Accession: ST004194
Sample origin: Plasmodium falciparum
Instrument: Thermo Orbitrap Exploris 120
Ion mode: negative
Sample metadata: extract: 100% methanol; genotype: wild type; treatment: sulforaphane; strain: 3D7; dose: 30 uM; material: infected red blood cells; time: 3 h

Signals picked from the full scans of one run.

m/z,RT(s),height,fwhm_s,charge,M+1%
283.228,1087,1.6e5,11,-,-
270.216,1087,1.3e5,9,-,-
106.189,1087,1.3e5,19,-,-
81.281,1087,1.2e5,8,-,-
209.155,1087,1.2e5,27,-,-
93.035,1087,1.0e5,11,-,-
241.217,1088,7.1e5,16,-,-
309.174,1088,7.1e5,16,-,-
518.372,1088,6.4e5,16,-,-
775.474,1088,5.8e5,26,-,-
82.727,1088,5.5e5,23,-,-
84.173,1088,5.0e5,26,-,-
277.174,1088,4.8e5,10,-,-
311.169,1088,4.6e5,21,-,-
213.186,1088,4.4e5,16,-,-
277.193,1088,3.9e5,13,-,-
729.479,1088,3.7e5,18,-,-
227.194,1088,3.4e5,13,-,-
329.288,1088,3.0e5,11,-,-
805.537,1088,2.6e5,21,-,-
760.555,1088,2.6e5,20,-,-
420.227,1088,2.6e5,6,-,-
297.153,1088,2.4e5,17,-,-
388.286,1088,2.1e5,24,-,-
321.210,1088,2.0e5,20,-,-
763.505,1088,1.9e5,22,-,-
299.202,1088,1.9e5,11,-,-
481.332,1088,1.9e5,17,-,-
397.227,1088,1.8e5,18,-,-
760.514,1088,1.8e5,25,-,-
659.395,1088,1.8e5,12,-,-
243.197,1088,1.8e5,16,-,-
194.131,1088,1.8e5,13,-,-
277.200,1088,1.7e5,12,-,-
375.161,1088,1.3e5,7,-,-
198.059,1088,1.1e5,23,-,-
225.186,1088,8.4e4,7,-,-
271.228,1089,5.4e5,15,-,-
367.224,1089,5.1e5,16,-,-
269.249,1089,4.9e5,23,-,-
339.185,1089,4.5e5,13,-,-
367.216,1089,2.3e5,16,-,-
295.228,1089,2.1e5,14,-,-
315.254,1089,2.1e5,15,-,-
289.184,1089,1.9e5,13,-,-
373.275,1089,1.7e5,12,-,-
159.085,1089,1.5e5,23,-,-
764.524,1089,1.4e5,16,-,-
439.329,1089,1.1e5,15,-,-
417.265,1089,1.1e5,6,-,-
843.622,1089,9.5e4,9,-,-
189.132,1090,7.3e5,33,-,-
772.571,1090,6.9e5,23,-,-
512.345,1090,5.9e5,16,-,-
82.279,1090,4.3e5,13,-,-
79.957,1090,4.2e5,16,-,-
253.217,1090,3.9e5,16,-,-
299.259,1090,3.2e5,17,-,-
291.211,1090,3.0e5,9,-,-
213.161,1090,2.9e5,19,-,-
196.984,1090,2.7e5,17,-,-
305.179,1090,2.5e5,12,-,-
762.514,1090,2.2e5,23,-,-
257.035,1090,2.0e5,18,-,-
673.410,1090,1.9e5,7,-,-
79.958,1090,1.4e5,6,-,-
285.182,1090,1.0e5,17,-,-
680.506,1091,5.4e5,21,-,-
496.307,1091,4.0e5,12,1,26
269.212,1091,3.9e5,20,-,-
278.184,1091,3.6e5,8,-,-
532.387,1091,3.5e5,12,1,34
569.391,1091,3.2e5,15,-,-
555.376,1091,2.7e5,9,-,-
307.195,1091,2.4e5,12,-,-
81.282,1091,1.9e5,8,-,-
257.212,1091,1.8e5,10,-,-
251.148,1091,1.7e5,7,-,-
242.221,1091,1.6e5,11,-,-
161.045,1091,1.5e5,6,-,-
137.941,1091,1.4e5,20,-,-
248.973,1091,1.4e5,13,-,-
307.143,1091,1.3e5,8,-,-
167.058,1091,1.3e5,17,-,-
863.566,1091,9.6e4,6,-,-
249.153,1091,7.9e4,5,-,-
135.945,1092,5.8e5,7,-,-
297.243,1092,5.5e5,18,-,-
583.407,1092,2.9e5,14,-,-
743.580,1092,2.1e5,20,-,-
226.158,1092,2.1e5,15,-,-
766.540,1092,2.0e5,21,-,-
117.938,1092,1.4e5,8,-,-
997.736,1092,1.2e5,14,-,-
106.300,1092,7.8e4,6,-,-
294.199,1092,3.5e5,16,-,-
494.335,1092,2.6e5,15,-,-
773.573,1092,1.7e5,16,-,-
749.489,1092,9.7e4,8,-,-
400.253,1093,6.5e5,25,-,-
